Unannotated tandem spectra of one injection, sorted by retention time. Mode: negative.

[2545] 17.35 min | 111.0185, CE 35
111.018 100
64.881 32
56.437 32
88.869 31
59.812 30
63.675 30

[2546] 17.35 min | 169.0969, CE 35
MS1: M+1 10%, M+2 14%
169.097 100
71.013 7
151.195 6
125.095 6
82.972 5

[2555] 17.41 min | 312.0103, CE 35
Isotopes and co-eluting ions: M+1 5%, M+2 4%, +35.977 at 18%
166.053 100
246.930 7
79.956 6
188.939 5

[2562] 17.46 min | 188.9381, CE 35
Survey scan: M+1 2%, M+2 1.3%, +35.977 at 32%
188.938 100
56.994 60
114.964 14
59.984 11
99.041 4
162.959 3
148.961 3
82.974 2

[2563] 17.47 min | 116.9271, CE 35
116.927 100
60.992 17
99.924 17
73.028 14
72.968 6
59.012 2
74.992 2
57.033 1

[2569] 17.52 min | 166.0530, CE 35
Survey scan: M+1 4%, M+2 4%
166.053 100
79.956 37
122.966 17
68.994 14
140.977 9
60.992 5
80.964 3
56.994 2

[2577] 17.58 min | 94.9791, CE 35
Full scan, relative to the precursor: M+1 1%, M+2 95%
76.969 100
94.979 74

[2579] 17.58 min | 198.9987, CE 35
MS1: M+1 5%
128.995 100
68.994 31
58.992 22
146.986 17

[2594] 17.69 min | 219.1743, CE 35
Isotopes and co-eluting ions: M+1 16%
219.174 100
219.209 1
219.129 1
219.091 1
219.268 1
219.246 1

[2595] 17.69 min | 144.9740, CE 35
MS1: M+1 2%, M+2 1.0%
56.994 100
100.984 20
60.992 14
99.041 6

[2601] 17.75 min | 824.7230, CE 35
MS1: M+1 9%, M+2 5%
612.792 100
400.868 41
506.830 34
188.937 32
603.810 25
505.179 23
586.901 23
525.933 22
530.321 21
291.221 19
60.037 18
75.025 15

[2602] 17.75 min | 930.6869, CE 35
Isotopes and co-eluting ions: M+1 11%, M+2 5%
718.760 100
612.793 62
824.721 25
490.051 22
342.876 20
284.148 20
109.853 19
324.870 19
112.060 18

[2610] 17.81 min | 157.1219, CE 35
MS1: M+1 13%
90.970 100
157.122 85
113.059 5

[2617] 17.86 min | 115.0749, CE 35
71.012 100
115.075 47
59.984 17
71.049 13
68.994 10
98.023 5
74.992 5
56.994 4
59.012 4

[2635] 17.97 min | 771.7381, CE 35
188.938 100
559.815 48
551.501 38
97.906 36
206.927 35
101.976 35
177.130 34

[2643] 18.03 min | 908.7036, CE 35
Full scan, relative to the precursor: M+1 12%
718.755 100
612.800 59
824.720 47
400.868 15
105.081 11
173.060 11
503.898 10
96.072 10
114.946 9

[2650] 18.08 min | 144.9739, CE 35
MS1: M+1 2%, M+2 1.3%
56.994 100
100.984 17
60.992 14

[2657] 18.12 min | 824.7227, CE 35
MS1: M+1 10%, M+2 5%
612.795 100
506.830 46
718.758 28
400.866 27
188.938 11
294.903 6
68.090 5

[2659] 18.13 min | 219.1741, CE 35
219.174 100
219.259 2
219.079 1
219.139 1
219.102 1
219.132 1
219.220 1

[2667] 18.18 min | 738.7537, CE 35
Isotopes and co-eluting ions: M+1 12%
188.938 100
400.867 69
612.796 61
206.949 36
100.984 27
56.994 26
294.904 22
60.992 21
559.813 17
665.774 16
506.829 15
312.915 11
162.958 7
718.753 7
705.156 6
376.253 5
57.006 4
119.998 4

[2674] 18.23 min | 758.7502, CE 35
612.794 100
506.831 59
400.868 59
100.984 55
56.994 51
188.938 30
60.992 27
559.809 15
206.949 13
718.761 10
144.974 9
294.904 7
246.789 7
224.081 6
249.876 5
55.896 5
117.002 5

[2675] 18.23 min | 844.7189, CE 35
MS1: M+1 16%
188.938 100
718.758 86
665.779 69
206.950 63
400.866 62
612.794 47
612.330 28
541.013 26
97.095 26
126.128 25
187.016 25
273.201 24

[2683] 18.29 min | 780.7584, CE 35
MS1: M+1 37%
612.793 100
188.938 68
400.867 61
206.949 41
665.776 41
100.984 24
60.992 21
506.832 20
56.994 19
559.810 14
312.915 12
294.904 11
492.359 10
747.371 10
641.845 10
213.181 9
59.984 8
146.088 8

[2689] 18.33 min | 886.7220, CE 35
718.758 100
612.794 69
771.739 39
188.938 33
400.869 23
638.217 22
205.808 21
292.323 20
178.912 20
194.078 19

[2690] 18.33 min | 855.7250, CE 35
188.938 100
400.863 100
718.759 49
114.963 43

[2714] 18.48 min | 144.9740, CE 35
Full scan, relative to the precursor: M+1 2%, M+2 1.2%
56.994 100
100.984 19
60.992 14

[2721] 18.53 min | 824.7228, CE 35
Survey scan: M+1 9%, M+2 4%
612.795 100
506.831 39
718.757 26
400.865 21
718.627 5
68.090 5
301.242 4
288.711 4

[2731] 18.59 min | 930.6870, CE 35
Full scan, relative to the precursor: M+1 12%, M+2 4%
718.762 100
612.794 62
824.726 43
506.829 12
151.169 8
348.171 8
363.399 8
431.165 8
536.014 8
196.805 7
155.973 7
68.091 7
632.066 6
209.918 6

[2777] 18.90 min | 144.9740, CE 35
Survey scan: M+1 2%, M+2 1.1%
56.994 100
100.984 19
60.992 15

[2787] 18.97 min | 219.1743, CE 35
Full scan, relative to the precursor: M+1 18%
219.174 100
60.992 2
156.912 1

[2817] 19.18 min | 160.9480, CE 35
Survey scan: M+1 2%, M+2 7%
60.992 100
72.968 63
116.958 13

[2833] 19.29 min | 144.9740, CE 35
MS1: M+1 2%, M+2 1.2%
56.994 100
100.984 21
60.992 15
99.041 6

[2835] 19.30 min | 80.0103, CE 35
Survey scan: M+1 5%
66.595 100
54.116 99
54.990 92

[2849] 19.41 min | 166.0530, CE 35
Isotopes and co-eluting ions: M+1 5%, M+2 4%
166.053 100
79.956 34
122.966 30
68.994 19
140.977 18
60.992 10
80.964 3
56.994 3

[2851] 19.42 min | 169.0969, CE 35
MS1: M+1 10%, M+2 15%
169.097 100
142.122 15
125.096 15
52.004 5

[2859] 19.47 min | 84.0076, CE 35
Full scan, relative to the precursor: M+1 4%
74.437 100
51.817 94
74.534 94
57.174 92
53.585 80
56.244 76

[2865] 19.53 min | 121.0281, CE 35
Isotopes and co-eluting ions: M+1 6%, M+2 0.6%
121.028 100
94.992 59
93.033 14
108.020 2

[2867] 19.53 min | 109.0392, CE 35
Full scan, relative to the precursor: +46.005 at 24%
93.027 100
76.492 89
50.581 81
80.217 80

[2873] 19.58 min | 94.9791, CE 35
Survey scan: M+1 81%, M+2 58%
76.969 100
94.979 81

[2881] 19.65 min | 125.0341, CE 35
125.034 100
91.244 98
120.040 82
115.560 80
59.644 75
98.106 75
56.829 70

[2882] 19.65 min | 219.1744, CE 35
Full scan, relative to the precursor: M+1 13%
219.174 100
219.131 1
219.094 1
219.268 1

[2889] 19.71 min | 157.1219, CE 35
157.122 100
90.970 47
74.992 27
60.992 8
113.059 7
138.940 5
113.096 4
75.993 3
135.099 3
56.994 3
139.144 3

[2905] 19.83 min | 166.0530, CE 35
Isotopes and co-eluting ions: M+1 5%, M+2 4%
166.053 100
79.956 35
68.994 17
122.966 7
140.977 4
80.964 3
60.992 3

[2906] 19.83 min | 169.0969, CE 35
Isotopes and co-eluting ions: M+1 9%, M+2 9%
169.097 100
142.122 6
71.012 5
98.088 4

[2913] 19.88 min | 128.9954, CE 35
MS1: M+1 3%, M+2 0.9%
128.995 100
58.992 73
68.994 73
85.028 12

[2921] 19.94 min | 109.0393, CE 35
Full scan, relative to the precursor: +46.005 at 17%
91.242 100
94.326 78
91.323 78
81.557 62
67.691 57

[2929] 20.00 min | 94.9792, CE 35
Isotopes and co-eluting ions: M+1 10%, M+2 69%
76.969 100
94.979 74

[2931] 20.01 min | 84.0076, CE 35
78.367 100
55.497 98
70.409 78
72.767 77

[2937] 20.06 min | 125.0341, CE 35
125.035 100
110.036 70
123.084 65
57.935 58

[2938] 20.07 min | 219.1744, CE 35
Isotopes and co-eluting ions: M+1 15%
219.174 100
78.958 1
94.992 1

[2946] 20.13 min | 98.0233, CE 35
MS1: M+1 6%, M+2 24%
98.023 100
68.994 8
60.992 5
56.029 4
81.009 4

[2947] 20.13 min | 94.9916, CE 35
94.991 100
76.969 56

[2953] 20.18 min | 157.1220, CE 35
90.970 100
157.122 62
74.992 9
78.957 5

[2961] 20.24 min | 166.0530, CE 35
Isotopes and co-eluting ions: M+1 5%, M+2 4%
166.053 100
79.956 36
122.966 12
68.994 12
140.976 6
80.964 3
60.992 3

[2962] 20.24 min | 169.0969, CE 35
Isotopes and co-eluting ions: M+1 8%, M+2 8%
169.097 100
125.096 8
71.012 7
142.122 6
115.026 4
55.961 4

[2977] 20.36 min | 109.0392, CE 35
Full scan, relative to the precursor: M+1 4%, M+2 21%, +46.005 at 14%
91.244 100
93.212 87
60.154 70
81.717 69

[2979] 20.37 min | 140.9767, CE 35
74.992 100
56.994 18
75.993 9
60.992 9
122.966 9
140.976 6

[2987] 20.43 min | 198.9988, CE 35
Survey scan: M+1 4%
128.995 100
68.994 26
58.992 23
146.986 16
78.957 8
154.959 5

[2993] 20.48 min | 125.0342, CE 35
68.303 100
102.435 98
62.878 88
68.574 84
57.129 81
50.389 76

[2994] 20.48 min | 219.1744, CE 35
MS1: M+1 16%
219.174 100
78.957 1

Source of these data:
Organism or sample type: Mus musculus
Mass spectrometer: Thermo Q Exactive Orbitrap
Treatment: 13C-glucose infusion of dam for 3 hours
Health: diabetic pregnancy (hyperglycemic)
Genotype: Akita diabetic dam
Time: embryonic day 10
Material: fetal heart
Study: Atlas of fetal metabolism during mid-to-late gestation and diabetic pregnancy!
